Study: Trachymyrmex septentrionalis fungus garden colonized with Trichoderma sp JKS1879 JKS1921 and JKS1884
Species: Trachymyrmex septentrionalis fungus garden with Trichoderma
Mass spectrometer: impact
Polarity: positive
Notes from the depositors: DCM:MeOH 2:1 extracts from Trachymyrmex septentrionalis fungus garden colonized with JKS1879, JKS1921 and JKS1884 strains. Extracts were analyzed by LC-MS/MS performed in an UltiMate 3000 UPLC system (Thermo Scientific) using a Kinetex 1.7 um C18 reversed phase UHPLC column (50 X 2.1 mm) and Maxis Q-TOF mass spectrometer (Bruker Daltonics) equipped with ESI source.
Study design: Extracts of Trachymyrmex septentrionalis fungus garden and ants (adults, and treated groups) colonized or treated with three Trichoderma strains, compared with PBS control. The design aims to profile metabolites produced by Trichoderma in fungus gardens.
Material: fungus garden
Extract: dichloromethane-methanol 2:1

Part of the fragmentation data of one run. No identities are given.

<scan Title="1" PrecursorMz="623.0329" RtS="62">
<mass_to_charge>623.0336 558.0167 541.0087 540.0076 477.9884 475.9952 457.9831 455.9878 415.9728 413.9792 393.9693 351.9577 331.9540 289.9427</mass_to_charge>
<ab>100 32 10 95 35 19 5 18 15 12 22 6 10 6</ab>
</scan>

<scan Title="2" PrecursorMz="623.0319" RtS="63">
<mass_to_charge>623.0325 558.0161 541.0079 540.0055 477.9880 475.9926 457.9821 455.9887 415.9717 413.9757 393.9695 351.9572 331.9532 289.9437</mass_to_charge>
<ab>100 33 11 94 38 19 6 18 12 11 18 7 10 5</ab>
</scan>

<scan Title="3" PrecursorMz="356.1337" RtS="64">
<mass_to_charge>310.1272 292.1090 227.1010 215.1511 197.1332 179.0944 178.0875 150.0957 133.0851 133.0539 132.0853 130.0709 116.0742 105.0770</mass_to_charge>
<ab>20 6 12 7 7 8 32 13 15 56 100 7 10 8</ab>
</scan>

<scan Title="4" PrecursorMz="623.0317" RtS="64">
<mass_to_charge>623.0321 558.0164 541.0088 540.0061 477.9886 475.9926 455.9861 415.9712 413.9763 393.9703 353.9561 351.9597 331.9538 289.9446</mass_to_charge>
<ab>97 32 11 100 39 22 19 15 16 20 5 8 11 6</ab>
</scan>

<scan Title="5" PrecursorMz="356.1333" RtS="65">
<mass_to_charge>310.1260 264.1323 243.1022 197.1330 179.0908 178.0874 171.1115 166.0899 133.0893 133.0538 132.0831 130.0657 120.0866 115.0456</mass_to_charge>
<ab>9 6 5 5 6 22 4 5 15 35 100 15 15 6</ab>
</scan>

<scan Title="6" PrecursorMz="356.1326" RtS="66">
<mass_to_charge>310.1220 292.1199 215.1396 178.0874 161.0961 140.0719 133.0878 133.0532 132.0844 130.0702 120.0837 116.0748 111.0790 105.0732</mass_to_charge>
<ab>10 6 6 24 4 5 11 42 100 20 9 6 4 8</ab>
</scan>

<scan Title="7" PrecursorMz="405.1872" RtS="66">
<mass_to_charge>262.1289 256.0991 244.1203 226.1137 203.1432 170.0520 158.1220 144.1044 134.0595 133.0530 132.0670 130.0911 128.0727 116.0762</mass_to_charge>
<ab>100 7 29 8 8 7 9 16 6 69 8 14 12 10</ab>
</scan>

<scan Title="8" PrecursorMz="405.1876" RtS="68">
<mass_to_charge>262.1273 244.1150 228.0514 226.1017 219.1455 187.0792 182.0480 173.1267 159.0824 158.1190 144.1041 133.0524 133.0254 130.0871</mass_to_charge>
<ab>100 31 6 6 7 7 5 8 7 8 20 51 7 6</ab>
</scan>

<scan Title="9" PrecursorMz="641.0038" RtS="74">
<mass_to_charge>604.0340 602.0177 600.2443 476.1414 410.2010 388.1317 365.1819 342.1797 338.1185 299.1701 247.0822 234.1263 201.1247 143.0404</mass_to_charge>
<ab>13 100 12 15 12 11 16 14 13 12 12 14 16 12</ab>
</scan>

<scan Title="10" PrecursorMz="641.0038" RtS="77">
<mass_to_charge>639.2722 603.0405 602.0193 582.0247 445.1139 416.9629 410.1814 337.0195 330.1043 292.0804 173.1301 159.0639 148.0519 97.0346</mass_to_charge>
<ab>15 35 100 22 16 13 25 16 13 13 13 15 18 13</ab>
</scan>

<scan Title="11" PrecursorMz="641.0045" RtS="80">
<mass_to_charge>602.0292 582.0281 562.0196 528.2244 526.1570 373.1974 359.7753 341.1716 332.9444 288.1133 283.1469 276.1351 265.1161 172.0715</mass_to_charge>
<ab>100 13 12 11 16 13 11 12 12 11 13 11 17 13</ab>
</scan>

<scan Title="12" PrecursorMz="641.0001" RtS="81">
<mass_to_charge>622.0305 603.0476 603.0085 602.0197 598.2438 532.1927 524.6658 381.0876 331.0847 319.1419 313.1362 310.1269 308.1639 183.1161</mass_to_charge>
<ab>25 16 15 100 17 15 18 15 20 17 18 16 17 20</ab>
</scan>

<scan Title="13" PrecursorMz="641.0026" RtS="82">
<mass_to_charge>637.9850 602.0174 449.1126 384.0121 342.1221 328.1303 325.1870 258.1481 247.1566 230.1135 213.0895 207.0775 172.1001 172.0755</mass_to_charge>
<ab>19 100 12 19 12 13 15 13 13 12 19 12 16 12</ab>
</scan>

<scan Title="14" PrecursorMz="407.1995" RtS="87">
<mass_to_charge>319.1978 263.1271 262.1286 246.0965 246.0627 244.1142 243.1681 231.1052 193.1008 160.0668 144.1043 136.0755 133.0515 98.1034</mass_to_charge>
<ab>10 12 100 11 10 22 9 12 10 9 57 11 16 11</ab>
</scan>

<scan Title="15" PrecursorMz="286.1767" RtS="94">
<mass_to_charge>239.9350 235.0449 199.0910 187.1515 185.0944 184.1162 147.0436 144.1044 143.1220 142.0860 129.0315 120.0842 116.0753 112.0914</mass_to_charge>
<ab>7 7 7 12 7 7 7 100 15 10 7 11 22 10</ab>
</scan>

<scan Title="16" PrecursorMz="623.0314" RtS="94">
<mass_to_charge>623.0328 558.0167 541.0090 540.0057 477.9888 475.9922 457.9854 455.9868 415.9723 413.9767 393.9699 351.9603 331.9529 289.9441</mass_to_charge>
<ab>93 34 11 100 39 22 6 19 14 17 22 9 13 6</ab>
</scan>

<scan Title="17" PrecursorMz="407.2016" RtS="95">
<mass_to_charge>310.1725 264.1309 263.1346 262.1285 248.1107 244.1168 230.1360 230.1021 144.1056 136.0786 133.0528 130.0910 128.0759 98.0679</mass_to_charge>
<ab>6 6 9 100 14 27 8 7 31 11 96 19 10 7</ab>
</scan>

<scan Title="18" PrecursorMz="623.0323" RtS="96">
<mass_to_charge>623.0321 558.0156 541.0084 540.0051 477.9885 475.9930 457.9832 455.9875 415.9714 413.9776 393.9698 351.9602 331.9534 289.9427</mass_to_charge>
<ab>98 34 12 100 37 24 7 19 15 14 23 9 11 7</ab>
</scan>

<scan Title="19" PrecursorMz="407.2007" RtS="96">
<mass_to_charge>262.1301 248.1110 246.0982 245.1208 244.1199 216.1243 202.1079 166.0892 161.0513 144.1056 133.0529 130.0902 116.0771 98.0991</mass_to_charge>
<ab>100 25 9 10 36 11 12 19 9 36 59 25 12 12</ab>
</scan>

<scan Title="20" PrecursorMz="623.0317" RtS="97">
<mass_to_charge>623.0327 558.0162 541.0096 540.0059 477.9891 475.9917 457.9815 455.9876 415.9721 413.9761 393.9697 351.9591 331.9547 289.9440</mass_to_charge>
<ab>95 34 13 100 39 21 7 18 14 15 22 9 12 8</ab>
</scan>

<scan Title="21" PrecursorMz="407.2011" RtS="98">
<mass_to_charge>263.1283 262.1300 248.1135 246.0995 244.1175 230.0986 165.0500 161.0462 155.1594 144.1071 133.0519 130.0885 115.0438 99.0637</mass_to_charge>
<ab>25 100 23 7 27 9 6 5 5 35 72 16 6 6</ab>
</scan>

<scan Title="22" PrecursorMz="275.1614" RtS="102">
<mass_to_charge>258.1791 256.0677 230.1395 205.0986 188.0726 170.0622 165.0202 159.0964 147.1158 146.0630 144.1046 144.0823 133.0541 116.0745</mass_to_charge>
<ab>8 9 10 11 100 10 11 8 10 53 9 11 15 27</ab>
</scan>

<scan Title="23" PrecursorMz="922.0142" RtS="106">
<mass_to_charge>922.0125 839.2760 731.4354 677.9854 644.0184 620.1129 529.4503 507.5667 502.5004 436.1557 385.1793 343.0717 305.1463 269.0110</mass_to_charge>
<ab>100 6 6 9 9 5 7 6 5 5 5 6 5 5</ab>
</scan>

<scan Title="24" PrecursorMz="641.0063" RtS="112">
<mass_to_charge>641.0034 617.9728 603.0187 602.0193 518.0106 455.9976 354.2204 352.0904 327.1237 288.9483 285.1039 200.1468 184.0665 136.0444</mass_to_charge>
<ab>18 13 26 100 22 15 14 14 15 14 15 16 14 15</ab>
</scan>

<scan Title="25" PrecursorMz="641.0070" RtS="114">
<mass_to_charge>637.9797 622.0148 613.0155 603.0431 602.0228 540.0012 313.1395 310.0682 217.0881 204.1037 202.0763 199.1469 197.0932 98.0673</mass_to_charge>
<ab>8 8 8 9 100 17 6 7 11 7 6 7 7 9</ab>
</scan>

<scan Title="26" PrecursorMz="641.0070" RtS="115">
<mass_to_charge>603.0369 602.0220 582.2849 582.0361 540.0097 513.7755 459.1483 337.2101 319.0660 317.1513 289.1384 236.1000 213.1291 115.0476</mass_to_charge>
<ab>14 100 9 12 9 8 8 10 10 8 8 7 8 10</ab>
</scan>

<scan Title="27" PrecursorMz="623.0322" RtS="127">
<mass_to_charge>623.0323 558.0179 541.0088 540.0058 477.9884 475.9926 457.9820 455.9866 415.9728 413.9763 393.9700 351.9596 331.9530 289.9424</mass_to_charge>
<ab>90 33 14 100 38 24 6 24 12 16 24 8 12 7</ab>
</scan>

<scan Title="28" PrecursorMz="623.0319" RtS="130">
<mass_to_charge>623.0325 558.0164 541.0066 540.0054 477.9896 475.9937 455.9873 415.9711 413.9748 393.9698 353.9564 351.9591 331.9541 289.9435</mass_to_charge>
<ab>99 35 12 100 36 22 20 13 15 22 5 9 11 7</ab>
</scan>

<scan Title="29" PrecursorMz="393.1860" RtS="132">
<mass_to_charge>253.1306 234.0956 216.0885 215.1384 188.0744 161.0495 146.0604 145.1079 144.1048 141.1376 136.0769 133.0527 120.0829 102.0585</mass_to_charge>
<ab>7 38 32 7 7 9 10 10 14 8 8 100 12 14</ab>
</scan>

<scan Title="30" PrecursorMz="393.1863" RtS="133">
<mass_to_charge>274.1375 234.0979 216.0865 215.1398 188.0940 188.0721 161.0517 146.0616 144.1069 141.1447 136.0797 133.0537 120.0860 115.0451</mass_to_charge>
<ab>10 64 61 17 22 16 9 11 19 11 11 100 11 14</ab>
</scan>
